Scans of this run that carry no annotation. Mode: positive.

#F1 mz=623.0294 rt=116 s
180.9750: 49.6
254.9233: 47.9
295.1982: 47.9
367.3663: 57.3
408.2704: 56.4
413.9693: 45.3
476.2536: 65.8
494.0018: 50.4
579.0344: 52.1
623.0316: 100.0

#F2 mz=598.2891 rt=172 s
171.0757: 31.7
268.1296: 20.1
428.2018: 44.7
428.7039: 44.8
456.7095: 18.6
470.2585: 36.9
509.8011: 17.7
513.2338: 100.0
513.7413: 40.6
514.7349: 26.9

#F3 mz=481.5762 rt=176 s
102.0747: 68.6
110.0692: 75.0
116.0714: 87.2
127.0835: 100.0
143.0876: 68.0
155.0830: 71.8
273.1290: 55.8
282.1188: 62.8
312.1691: 57.7
369.1898: 63.5

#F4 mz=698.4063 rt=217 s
86.1011: 14.6
213.1644: 29.0
231.1227: 14.8
284.1248: 27.5
369.2164: 14.0
373.1750: 100.0
374.1742: 44.9
375.1850: 15.0
376.3317: 14.0
486.2512: 14.0

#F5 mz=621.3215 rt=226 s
120.0831: 61.1
137.0780: 53.2
258.1427: 83.3
284.2097: 61.9
286.1382: 74.6
405.2152: 78.6
483.9537: 53.2
519.9584: 57.1
540.0000: 100.0
621.3212: 58.0

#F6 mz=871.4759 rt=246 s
213.0891: 15.6
316.1474: 24.5
326.1690: 41.0
401.2402: 17.0
443.2496: 100.0
444.2526: 34.5
641.3098: 13.0
754.3965: 17.7
755.4074: 15.1
871.4741: 49.5

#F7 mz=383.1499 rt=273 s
112.9919: 19.3
114.0933: 17.6
317.0673: 16.1
321.1126: 33.7
322.1205: 22.7
337.1464: 100.0
338.1468: 32.8
365.1423: 45.5
366.1487: 40.0
383.1534: 30.1

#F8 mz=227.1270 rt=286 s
125.0438: 9.5
128.0709: 8.1
151.0440: 7.0
152.0505: 34.2
153.0459: 6.9
168.0732: 7.2
171.0567: 14.8
179.0614: 100.0
180.0641: 35.2
207.0552: 11.9

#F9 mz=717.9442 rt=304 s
412.2845: 100.0
413.2851: 30.4
430.2958: 84.0
431.2979: 22.5
448.3072: 40.5
449.3102: 25.6
466.3171: 64.6
485.2920: 23.3
488.2989: 35.8
504.2646: 46.1

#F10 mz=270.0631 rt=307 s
97.9953: 10.6
178.0561: 14.3
179.0610: 100.0
180.0642: 22.2
206.0491: 76.0
207.0561: 11.8
212.0653: 12.7
224.0583: 32.1
225.0607: 25.7
251.0441: 19.1

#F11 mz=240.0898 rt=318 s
153.0544: 8.6
159.0679: 9.4
172.0739: 11.9
179.0600: 14.5
180.0657: 27.8
193.0758: 35.9
194.0838: 100.0
195.0902: 17.4
196.0842: 9.4
207.0571: 9.0

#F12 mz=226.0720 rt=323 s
99.9691: 14.5
119.9919: 13.9
130.0402: 19.8
152.0514: 17.5
154.0556: 14.5
172.0680: 14.5
179.0598: 100.0
180.0641: 22.4
181.0758: 17.1
207.0551: 27.3

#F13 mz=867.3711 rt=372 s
161.0409: 8.8
202.0324: 7.4
405.9843: 7.6
437.2000: 13.8
451.2613: 7.6
453.1674: 100.0
454.1707: 32.4
455.1621: 8.7
455.1868: 12.8
468.9292: 8.0

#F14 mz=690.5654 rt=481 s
142.9581: 13.3
263.2043: 15.6
292.2379: 12.1
321.2423: 23.2
343.2662: 11.7
365.2081: 13.3
381.2537: 16.2
392.3123: 100.0
393.3170: 18.9
572.8807: 12.9

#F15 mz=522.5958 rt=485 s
82.9434: 12.7
125.0743: 14.8
127.1480: 12.7
137.0548: 13.5
148.0072: 13.7
243.1051: 13.7
247.0290: 15.6
345.3243: 22.7
478.2035: 18.0
522.5958: 100.0

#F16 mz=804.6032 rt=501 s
86.0993: 24.5
128.1496: 11.6
133.0836: 20.5
177.1152: 11.2
184.0738: 100.0
185.0782: 16.7
186.0833: 11.6
455.3580: 11.4
560.4927: 13.6
804.5942: 15.9

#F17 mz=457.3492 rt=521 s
139.1127: 10.5
165.1176: 12.9
187.0282: 10.8
218.8812: 10.6
316.1725: 12.4
343.1925: 10.5
352.3578: 13.6
395.3887: 10.8
454.4974: 18.3
457.3495: 100.0

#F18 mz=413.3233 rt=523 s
107.0502: 13.1
165.1329: 13.3
184.0753: 16.1
229.1326: 14.9
264.2716: 14.5
276.3233: 14.1
287.2708: 13.0
344.1137: 15.7
347.3033: 13.5
413.3218: 100.0

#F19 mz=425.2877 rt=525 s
93.0820: 11.8
130.1238: 12.7
133.0699: 11.6
264.2747: 13.1
277.0837: 11.6
324.3235: 57.6
325.3269: 25.7
326.3015: 22.4
326.3833: 12.5
425.2867: 100.0

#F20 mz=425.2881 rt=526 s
85.1116: 14.3
128.0618: 13.8
137.1385: 13.6
193.2442: 15.7
301.2602: 17.6
324.3240: 100.0
326.3058: 21.5
350.3473: 14.3
357.3167: 13.6
425.2895: 81.5

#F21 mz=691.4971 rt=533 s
184.0716: 23.4
185.0774: 8.9
219.1812: 8.7
282.2761: 14.8
363.2803: 13.3
394.1296: 9.4
515.4808: 9.9
551.5050: 14.2
552.5059: 9.2
691.4967: 100.0

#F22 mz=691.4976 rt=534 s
124.0847: 6.3
152.1932: 6.5
184.0715: 28.4
288.1034: 6.3
309.2896: 8.7
321.2788: 9.1
509.4375: 6.7
551.4976: 9.6
552.5038: 8.0
691.4965: 100.0

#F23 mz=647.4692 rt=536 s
124.0899: 6.5
238.9697: 6.8
277.1400: 6.7
306.2490: 6.5
333.2651: 10.1
349.2359: 8.6
459.2857: 6.9
560.4974: 6.4
645.4730: 8.5
647.4685: 100.0

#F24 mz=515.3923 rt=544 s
136.0606: 10.1
150.0820: 9.9
151.0820: 10.9
248.1173: 10.1
282.2762: 9.2
285.8307: 10.1
327.0768: 9.9
335.2336: 10.6
379.7327: 9.2
515.3907: 100.0

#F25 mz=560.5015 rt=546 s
241.0914: 6.1
247.0663: 7.5
264.2682: 5.8
293.1763: 7.0
301.2085: 11.8
315.9143: 5.9
321.2396: 7.5
347.2956: 5.6
381.4271: 5.6
560.5027: 100.0

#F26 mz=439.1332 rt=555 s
95.0872: 66.1
116.0551: 67.0
172.1132: 100.0
333.2929: 69.0
337.1396: 68.0
339.2122: 70.9
344.1394: 67.0
407.3511: 82.6
437.0187: 72.8
437.2404: 84.5

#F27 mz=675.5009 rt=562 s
90.0784: 13.3
157.1597: 13.7
188.1061: 10.6
215.0631: 11.3
268.0982: 13.5
269.0070: 15.7
293.2172: 10.9
321.1969: 11.3
347.3030: 12.0
675.4982: 100.0

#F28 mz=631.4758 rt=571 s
260.1678: 17.7
293.2120: 18.2
305.2101: 15.8
319.2126: 15.8
361.1752: 15.8
377.2851: 15.3
431.4273: 15.3
617.7990: 15.8
629.5887: 24.9
631.4785: 100.0

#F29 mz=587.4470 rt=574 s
208.1467: 16.2
260.1610: 25.7
325.1454: 15.3
348.2705: 19.8
447.3636: 14.4
496.4123: 17.1
531.7960: 13.7
585.3965: 15.1
585.4446: 16.0
587.4518: 100.0

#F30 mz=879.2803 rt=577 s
172.1152: 8.8
184.0734: 9.2
305.9818: 13.8
456.9457: 7.0
471.1056: 100.0
472.1088: 21.6
473.1035: 59.9
474.1057: 14.6
617.5179: 8.6
875.5799: 10.7

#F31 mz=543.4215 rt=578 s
241.1841: 9.9
285.1086: 11.6
350.2618: 9.5
363.2480: 10.0
415.3860: 9.9
496.3639: 9.9
499.5131: 10.2
540.5414: 9.5
541.5540: 13.4
543.4228: 100.0

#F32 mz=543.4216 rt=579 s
149.0794: 15.3
156.0031: 14.0
195.0057: 13.8
251.1417: 15.3
255.2217: 13.8
432.2696: 15.7
540.4166: 14.4
541.4708: 22.6
541.5212: 19.6
543.4205: 100.0

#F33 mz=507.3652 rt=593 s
95.0832: 52.1
101.0732: 55.5
254.2856: 100.0
258.2790: 58.9
417.2676: 52.7
490.5336: 63.0
492.5550: 67.1
505.3267: 58.2
505.3893: 56.2
507.3633: 93.2

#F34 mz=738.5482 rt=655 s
78.0116: 12.4
124.0893: 12.4
164.0289: 12.2
184.0746: 68.5
185.0819: 12.9
598.4861: 12.4
601.5042: 14.5
691.4111: 11.8
734.3850: 11.3
738.5507: 100.0

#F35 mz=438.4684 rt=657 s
95.0814: 14.7
101.0734: 14.6
128.1092: 19.2
175.1057: 11.9
199.7841: 14.6
214.2178: 14.2
254.2446: 12.3
323.1487: 12.6
401.3596: 13.8
438.4658: 100.0

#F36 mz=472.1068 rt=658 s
116.0533: 21.4
172.1161: 100.0
173.1161: 14.0
174.1137: 17.6
288.0305: 21.9
363.1731: 27.1
469.5392: 17.6
470.3917: 25.5
470.5237: 19.1
472.1089: 14.7

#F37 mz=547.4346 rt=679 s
124.0818: 56.5
218.0498: 54.9
245.1331: 59.8
254.2954: 57.4
298.3370: 60.6
321.3539: 55.8
323.1595: 57.4
455.2393: 54.1
545.4296: 100.0
547.4344: 58.2

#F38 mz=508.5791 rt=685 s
85.0984: 10.3
127.1435: 6.3
254.2880: 14.5
258.2840: 6.6
268.3069: 6.0
282.3142: 20.1
492.5488: 8.8
493.5464: 7.9
506.5559: 8.0
508.5814: 100.0

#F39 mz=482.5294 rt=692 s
116.0614: 17.6
124.0880: 21.6
226.2460: 25.7
230.2500: 19.3
254.2832: 18.1
256.2546: 20.1
293.2919: 18.3
447.4286: 18.6
480.5559: 33.6
482.5301: 100.0

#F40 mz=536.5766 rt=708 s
95.0795: 5.4
105.9958: 5.7
116.1001: 5.4
149.0853: 5.3
191.1254: 5.5
284.2946: 10.9
335.2119: 5.4
399.3115: 5.6
489.3082: 6.5
536.5765: 100.0

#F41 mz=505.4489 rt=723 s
97.1040: 60.4
119.0855: 52.6
172.0548: 56.1
266.1039: 54.3
273.1473: 60.4
309.0174: 62.1
467.3640: 68.1
492.4615: 56.1
503.4085: 100.0
503.4557: 67.2

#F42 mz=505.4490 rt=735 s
96.0626: 75.8
101.0736: 68.1
123.1298: 75.8
169.1053: 71.5
246.9785: 69.3
254.2474: 70.3
430.0690: 75.8
488.3051: 69.3
503.3973: 100.0
503.4684: 75.8

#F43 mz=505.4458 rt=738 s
101.0709: 95.9
102.0746: 79.7
139.0703: 85.2
152.1172: 82.4
153.1289: 87.8
160.0786: 89.2
160.1088: 79.7
169.1235: 81.1
263.1964: 81.1
503.3637: 100.0

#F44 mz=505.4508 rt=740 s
85.1024: 97.1
113.0934: 84.4
116.0539: 83.1
137.1316: 100.0
151.1456: 85.9
167.1082: 88.7
177.0390: 98.6
296.2921: 95.8
309.2793: 88.7
469.3855: 84.4

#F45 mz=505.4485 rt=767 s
95.0348: 58.2
97.0960: 53.6
101.0749: 67.3
124.0912: 79.1
221.0064: 65.5
235.1316: 57.3
365.2734: 57.3
503.3735: 62.7
503.4351: 100.0
503.5679: 62.7

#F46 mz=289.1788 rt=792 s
107.0619: 19.4
124.0876: 100.0
125.0703: 20.1
148.0868: 16.2
149.0890: 26.1
165.1174: 19.1
166.0938: 33.0
190.1084: 21.3
218.1236: 11.3
287.2456: 13.4

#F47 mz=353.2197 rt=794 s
124.0868: 17.6
131.0594: 17.3
145.1100: 17.3
148.0879: 49.8
172.0868: 15.6
213.1114: 17.3
230.1441: 100.0
254.1410: 27.9
255.1245: 17.3
270.0701: 21.4

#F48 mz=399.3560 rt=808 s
214.9125: 19.9
275.8902: 15.9
276.8551: 15.9
294.8769: 17.8
296.2949: 100.0
316.3842: 15.3
338.9008: 15.7
348.7898: 14.9
368.3189: 15.3
375.3139: 14.7

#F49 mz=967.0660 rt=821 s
230.8899: 12.0
247.9074: 13.1
289.9349: 12.0
350.6970: 13.8
733.4574: 12.5
759.5742: 18.0
817.7024: 14.3
922.0085: 100.0
922.1581: 15.1
923.0093: 59.9

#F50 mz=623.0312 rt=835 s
105.0726: 80.3
292.0506: 71.6
374.2979: 72.8
420.7952: 75.3
449.2488: 81.5
470.1303: 80.3
516.8351: 72.8
540.0117: 100.0
547.1928: 92.6
623.0345: 95.1

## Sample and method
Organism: Pseudomonas aeruginosa
Mass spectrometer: maXis
Study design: Pseudomonas aeruginosa strains were grown as cultures with or without bicarbonate, and the agar medium was sampled at positions through its depth and width (3D sectioning) for metabolomics. The design compares several strains (PAO1, PA14, and two cystic fibrosis isolates) with and without bicarbonate, along with medium controls.
This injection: strain: PACF08; treatment: no bicarbonate (control)
Title: Bicarbonate and Pseudomonas 3D
